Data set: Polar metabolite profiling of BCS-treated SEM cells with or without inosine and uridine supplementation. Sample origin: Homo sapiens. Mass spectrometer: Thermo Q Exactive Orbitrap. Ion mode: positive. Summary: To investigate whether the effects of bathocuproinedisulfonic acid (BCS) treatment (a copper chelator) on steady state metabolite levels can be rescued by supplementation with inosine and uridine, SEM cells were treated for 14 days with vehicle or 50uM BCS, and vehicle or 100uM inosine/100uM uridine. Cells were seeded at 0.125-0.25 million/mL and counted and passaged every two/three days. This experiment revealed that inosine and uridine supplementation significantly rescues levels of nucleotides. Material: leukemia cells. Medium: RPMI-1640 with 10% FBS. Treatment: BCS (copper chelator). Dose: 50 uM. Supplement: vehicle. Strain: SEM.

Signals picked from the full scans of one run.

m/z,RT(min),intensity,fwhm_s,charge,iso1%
988.313,11.78,5.8e4,8,-,-
383.062,11.78,5.7e4,12,-,-
159.040,11.80,4.8e5,13,-,-
288.082,11.80,4.4e5,13,-,-
289.066,11.80,3.8e5,14,1,10
399.092,11.80,3.6e5,15,-,-
382.078,11.80,3.5e5,15,-,-
405.044,11.80,3.1e5,18,-,-
611.178,11.80,2.9e5,11,1,24
706.225,11.80,2.8e5,30,-,-
448.024,11.80,1.1e5,14,-,-
270.072,11.80,9.6e4,13,-,-
404.048,11.80,7.3e4,16,-,-
197.056,11.80,6.7e4,9,-,-
70.029,11.80,5.7e4,9,-,-
448.232,11.80,4.5e4,36,-,-
367.005,11.80,4.5e4,8,-,-
633.160,11.82,6.1e5,9,1,22
617.947,11.82,3.8e5,76,-,-
364.146,11.82,2.0e5,13,-,-
245.077,11.82,1.7e5,13,-,-
427.026,11.82,1.3e5,14,-,-
131.045,11.82,9.1e4,12,-,-
488.124,11.82,6.0e4,28,-,-
161.096,11.82,5.9e4,34,-,-
387.033,11.82,5.7e4,16,-,-
350.057,11.82,5.6e4,12,-,-
228.050,11.82,5.4e4,9,-,-
418.961,11.82,4.8e4,39,-,-
483.991,11.84,7.7e5,22,-,-
344.049,11.84,6.8e5,15,1,19
706.081,11.84,2.8e5,35,-,-
705.938,11.84,2.1e5,28,-,-
706.368,11.84,1.7e5,33,-,-
823.595,11.84,1.3e5,25,-,-
185.056,11.84,1.0e5,12,-,-
824.096,11.84,6.2e4,21,-,-
455.021,11.84,6.0e4,31,-,-
409.059,11.84,5.6e4,16,-,-
505.959,11.86,2.6e5,24,-,-
823.929,11.86,8.2e4,26,-,-
271.226,11.86,5.2e4,90,-,-
507.961,11.86,4.9e4,20,-,-
546.988,11.86,4.8e4,20,-,-
429.288,11.88,5.1e4,26,-,-
403.091,11.90,1.3e5,15,-,-
705.795,11.90,8.3e4,26,-,-
988.113,11.90,6.9e4,22,-,-
447.346,11.90,4.7e4,125,-,-
302.243,11.92,1.5e5,131,-,-
823.762,11.92,1.3e5,24,-,-
215.081,11.92,1.1e5,56,-,-
218.988,11.92,5.9e4,12,-,-
618.575,11.92,5.8e4,9,-,-
443.304,11.92,5.6e4,35,-,-
425.287,11.92,5.2e4,26,-,-
181.991,11.92,4.7e4,27,-,-
407.043,11.94,6.8e5,15,1,14
480.098,11.94,1.9e5,17,1,28
206.055,11.94,1.5e5,27,-,-
706.511,11.94,1.4e5,33,-,-
286.248,11.94,1.1e5,79,-,-
367.050,11.94,9.4e4,24,-,-
396.394,11.94,8.5e4,179,-,-
327.032,11.94,5.3e4,15,-,-
261.131,11.94,4.9e4,12,-,-
424.101,11.96,7.3e5,12,1,16
243.965,11.96,4.5e5,19,1,7
284.991,11.96,1.1e5,20,-,-
823.260,11.96,5.8e4,13,-,-
988.313,11.96,4.5e4,18,-,-
423.017,11.98,9.4e4,14,-,-
463.071,11.98,8.9e4,18,-,-
505.975,11.98,4.9e4,12,-,-
176.139,12.00,3.4e5,25,-,-
304.023,12.00,1.0e5,20,-,-
485.053,12.00,1.0e5,15,-,-
259.939,12.00,5.9e4,20,-,-
310.310,12.00,4.7e4,116,-,-
189.160,12.02,3.1e5,24,1,11
321.045,12.02,2.5e5,22,-,-
343.027,12.02,1.1e5,18,-,-
435.076,12.02,8.1e4,20,-,-
464.941,12.02,7.3e4,20,-,-
987.913,12.02,4.9e4,22,-,-
429.025,12.04,4.7e4,17,-,-
823.428,12.06,1.0e5,24,-,-
498.109,12.06,6.8e4,35,-,-
709.647,12.06,6.8e4,25,-,-
502.244,12.06,6.2e4,75,-,-
106.050,12.06,4.8e4,57,-,-
334.076,12.07,7.3e4,13,-,-
262.888,12.07,7.0e4,68,-,-
385.061,12.07,5.3e4,20,-,-
503.064,12.09,1.1e5,24,-,-
618.448,12.09,1.0e5,20,-,-
827.922,12.09,9.0e4,21,-,-
214.099,12.11,5.6e4,90,-,-
409.058,12.13,1.0e5,15,-,-
617.822,12.15,2.4e5,77,-,-
